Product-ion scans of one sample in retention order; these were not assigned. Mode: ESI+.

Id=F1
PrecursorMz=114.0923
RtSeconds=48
- 91.541|16
- 102.511|9
- 114.091|100
$$$$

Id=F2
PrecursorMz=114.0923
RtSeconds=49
- 85.992|17
- 92.046|21
- 97.066|13
- 114.093|100
$$$$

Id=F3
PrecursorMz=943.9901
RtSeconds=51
- 305.050|12
- 353.847|12
- 393.302|11
- 410.022|11
- 536.909|9
- 592.910|9
- 689.649|13
- 719.210|6
- 743.049|8
- 771.688|2
- 939.043|9
- 943.989|100
$$$$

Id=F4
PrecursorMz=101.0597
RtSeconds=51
- 79.018|43
- 85.066|28
- 88.024|100
- 97.029|20
$$$$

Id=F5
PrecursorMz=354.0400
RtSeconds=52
- 120.988|54
- 159.165|52
- 177.017|71
- 195.080|74
- 196.947|86
- 197.081|51
- 209.083|50
- 222.876|26
- 230.814|76
- 267.044|74
- 283.153|44
- 286.915|48
- 300.019|57
- 311.036|100
- 312.048|56
- 314.962|57
- 331.208|31
- 335.855|7
- 338.008|67
$$$$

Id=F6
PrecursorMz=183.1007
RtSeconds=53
- 86.097|25
- 94.958|26
- 97.967|78
- 101.946|21
- 109.061|24
- 110.101|36
- 113.967|27
- 126.063|34
- 131.975|29
- 139.985|21
- 141.957|40
- 146.995|25
- 149.982|29
- 158.987|40
- 159.968|100
- 159.994|28
- 165.052|27
- 165.094|37
- 177.982|20
- 183.098|86
$$$$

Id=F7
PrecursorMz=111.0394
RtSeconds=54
- 96.009|28
- 98.512|100
- 99.013|55
- 99.510|30
- 99.531|68
- 107.516|36
- 108.520|35
$$$$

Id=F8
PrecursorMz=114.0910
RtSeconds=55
- 83.982|14
- 114.091|100
$$$$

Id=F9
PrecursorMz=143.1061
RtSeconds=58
- 83.026|37
- 85.066|38
- 88.950|38
- 90.947|40
- 102.970|30
- 103.079|33
- 108.089|33
- 111.038|46
- 118.969|29
- 125.095|35
- 143.103|100
$$$$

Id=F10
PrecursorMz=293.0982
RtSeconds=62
- 132.063|97
- 146.083|34
- 146.102|14
- 160.062|100
- 161.062|57
- 170.086|38
- 181.085|35
- 229.107|45
- 232.933|17
- 248.102|31
- 257.180|32
- 277.088|43
$$$$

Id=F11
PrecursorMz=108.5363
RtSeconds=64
- 87.005|62
- 89.502|53
- 97.517|27
- 98.511|100
- 100.020|34
- 101.442|69
$$$$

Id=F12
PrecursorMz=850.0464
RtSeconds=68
- 181.082|37
- 192.944|35
- 366.836|27
- 397.016|36
- 414.863|32
- 437.997|14
- 493.828|34
- 502.828|41
- 562.788|27
- 563.953|27
- 570.976|43
- 604.810|34
- 637.467|8
- 677.968|34
- 684.147|45
- 707.788|5
- 736.889|22
- 747.069|33
- 755.843|31
- 756.330|46
- 764.772|24
- 781.004|11
- 797.951|32
- 807.988|100
- 809.021|36
- 817.368|9
$$$$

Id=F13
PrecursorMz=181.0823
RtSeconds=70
- 97.967|25
- 105.032|32
- 107.949|32
- 113.967|29
- 123.041|25
- 131.976|30
- 136.077|28
- 137.128|30
- 139.980|9
- 141.959|39
- 142.954|24
- 147.091|30
- 156.140|34
- 157.982|18
- 158.979|16
- 159.970|100
- 163.074|27
- 163.119|36
- 177.985|49
$$$$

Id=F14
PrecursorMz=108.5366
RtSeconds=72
- 98.487|9
- 98.513|100
- 98.588|8
- 98.623|4
- 98.659|6
- 98.694|17
- 98.876|8
$$$$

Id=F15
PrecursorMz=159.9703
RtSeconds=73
- 98.059|40
- 112.954|23
- 113.096|39
- 117.039|35
- 125.987|32
- 128.075|49
- 141.958|34
- 141.979|37
- 146.966|38
- 159.970|100
$$$$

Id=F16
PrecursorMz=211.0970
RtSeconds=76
- 99.042|40
- 106.036|100
- 123.052|44
- 135.082|30
- 149.059|57
- 150.059|18
- 175.089|42
- 177.160|37
- 178.119|53
- 207.138|46
- 211.099|58
$$$$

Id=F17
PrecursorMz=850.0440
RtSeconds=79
- 221.833|14
- 246.926|47
- 359.946|34
- 364.915|21
- 435.741|23
- 451.953|29
- 471.943|25
- 491.798|24
- 516.823|34
- 543.938|42
- 583.969|29
- 622.830|23
- 627.990|41
- 635.977|28
- 656.957|44
- 675.971|39
- 694.020|22
- 699.030|35
- 742.940|38
- 743.612|26
- 745.011|17
- 747.688|22
- 807.997|100
- 808.124|37
- 808.997|33
- 809.010|21
- 809.031|46
- 810.432|11
$$$$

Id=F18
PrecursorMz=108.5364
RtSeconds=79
- 77.998|16
- 87.002|34
- 90.949|23
- 98.513|100
- 99.325|7
$$$$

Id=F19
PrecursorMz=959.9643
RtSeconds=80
- 289.000|8
- 387.864|5
- 418.869|5
- 459.873|5
- 645.931|11
- 704.897|30
- 705.114|40
- 714.823|27
- 718.719|37
- 726.998|42
- 728.650|22
- 744.740|33
- 760.210|37
- 772.620|26
- 788.851|34
- 810.930|28
- 817.578|24
- 819.136|21
- 834.025|14
- 847.993|19
- 865.981|34
- 879.058|26
- 886.655|36
- 898.086|23
- 901.443|20
- 951.878|26
- 958.021|24
- 959.954|100
$$$$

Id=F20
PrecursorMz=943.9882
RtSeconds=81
- 263.054|10
- 335.899|14
- 548.966|8
- 580.813|8
- 672.765|10
- 704.871|12
- 716.903|8
- 774.473|7
- 837.404|7
- 841.141|11
- 852.364|11
- 935.573|5
- 941.993|2
- 943.983|100
$$$$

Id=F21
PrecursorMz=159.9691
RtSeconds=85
- 97.973|34
- 99.044|30
- 102.968|29
- 107.949|20
- 108.033|32
- 131.972|12
- 141.957|44
- 143.997|24
- 144.067|24
- 159.971|100
$$$$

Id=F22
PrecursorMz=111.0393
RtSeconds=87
- 87.003|50
- 88.021|50
- 97.028|65
- 99.014|100
- 111.039|58
$$$$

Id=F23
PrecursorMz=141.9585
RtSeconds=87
- 97.064|70
- 97.101|95
- 107.086|100
- 118.032|98
- 125.098|65
- 129.028|98
$$$$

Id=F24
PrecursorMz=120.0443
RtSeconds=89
- 84.962|100
- 90.528|58
- 118.532|48
$$$$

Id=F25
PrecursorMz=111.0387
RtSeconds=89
- 87.002|71
- 88.021|100
- 99.014|99
$$$$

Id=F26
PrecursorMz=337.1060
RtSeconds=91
- 139.985|35
- 163.117|32
- 266.080|18
- 283.149|21
- 318.205|24
- 319.295|30
- 337.105|100
$$$$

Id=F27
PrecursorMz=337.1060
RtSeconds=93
- 136.073|31
- 202.082|25
- 224.095|24
- 235.912|12
- 290.224|13
- 311.037|22
- 337.104|100
$$$$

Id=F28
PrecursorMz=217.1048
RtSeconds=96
- 99.040|46
- 105.030|49
- 125.094|33
- 149.002|37
- 153.092|30
- 166.001|41
- 166.981|21
- 173.085|44
- 183.106|100
- 188.778|29
- 191.036|10
- 215.026|43
- 217.105|62
$$$$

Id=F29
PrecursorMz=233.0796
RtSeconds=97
- 139.149|17
- 155.076|29
- 197.109|36
- 217.111|35
- 218.148|24
- 233.076|100
$$$$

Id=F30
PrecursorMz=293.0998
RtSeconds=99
- 101.060|35
- 132.066|62
- 146.088|59
- 160.065|100
- 186.928|29
- 211.082|43
- 212.967|30
- 248.955|48
- 275.168|47
- 293.102|74
$$$$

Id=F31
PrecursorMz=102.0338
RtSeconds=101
- 79.016|55
- 80.027|4
- 88.023|100
- 88.993|12
$$$$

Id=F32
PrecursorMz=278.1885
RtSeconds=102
- 117.071|34
- 149.019|27
- 163.043|31
- 209.992|27
- 217.100|41
- 218.112|34
- 234.193|9
- 251.127|37
- 261.062|35
- 278.186|100
$$$$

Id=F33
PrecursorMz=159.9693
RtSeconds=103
- 89.057|37
- 97.970|30
- 100.046|39
- 105.074|26
- 106.960|38
- 118.948|35
- 127.036|26
- 131.976|36
- 137.962|53
- 141.087|62
- 141.960|41
- 143.071|39
- 148.973|39
- 158.063|65
- 159.968|100
$$$$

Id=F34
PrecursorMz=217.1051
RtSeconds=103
- 99.086|30
- 124.082|20
- 136.930|18
- 157.167|21
- 161.097|22
- 166.098|26
- 171.137|25
- 173.002|23
- 173.077|8
- 181.090|29
- 183.097|18
- 184.134|18
- 195.057|33
- 199.129|19
- 212.958|21
- 215.026|23
- 217.108|100
$$$$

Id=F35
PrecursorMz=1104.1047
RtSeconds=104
- 159.956|8
- 180.067|18
- 181.966|10
- 183.064|16
- 183.099|100
- 183.126|16
- 184.101|29
- 185.109|23
- 201.109|29
- 439.163|19
- 521.961|19
- 570.107|13
- 855.943|12
- 891.640|13
- 908.051|26
- 943.978|13
- 944.991|15
- 955.826|19
- 1079.875|16
$$$$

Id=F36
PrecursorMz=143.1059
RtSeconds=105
- 83.084|46
- 84.959|40
- 85.064|39
- 87.076|41
- 97.099|46
- 103.075|33
- 107.081|30
- 108.087|39
- 115.966|33
- 120.110|45
- 125.094|78
- 126.100|44
- 143.107|100
$$$$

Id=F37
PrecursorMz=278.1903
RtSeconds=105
- 105.066|14
- 149.019|32
- 175.084|24
- 183.126|17
- 205.078|17
- 227.018|24
- 237.175|33
- 252.951|21
- 278.188|100
$$$$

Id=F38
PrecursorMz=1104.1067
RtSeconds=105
- 183.099|100
- 184.101|41
- 281.149|12
- 422.069|17
- 517.926|19
- 573.844|12
- 710.350|17
- 740.947|25
- 764.750|22
- 824.373|23
- 841.805|22
- 847.895|22
- 912.231|21
- 922.002|12
- 939.737|13
- 943.982|19
- 945.119|5
- 945.847|13
- 954.825|16
- 962.975|11
- 973.844|29
- 1016.556|8
- 1077.753|18
$$$$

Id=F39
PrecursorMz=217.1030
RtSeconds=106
- 95.088|50
- 102.058|29
- 125.058|9
- 133.084|40
- 161.069|52
- 163.114|24
- 172.101|52
- 173.124|34
- 183.103|56
- 217.105|100
$$$$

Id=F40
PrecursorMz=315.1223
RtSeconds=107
- 149.058|100
- 171.082|43
- 171.103|4
- 186.078|32
- 253.220|37
- 255.045|26
- 256.119|18
- 256.259|27
- 256.887|26
- 274.071|26
- 295.898|33
- 297.243|31
- 297.929|30
- 301.995|29
$$$$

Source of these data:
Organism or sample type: Homo sapiens
MS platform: maXis
Extract: ethanol-water (1:1)
Material: skin swab
Clinical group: healthy
Method: C18 reverse phase, ESI positive, maXis
Data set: Metabolites of psoriasis vs healthy skin Pilot study
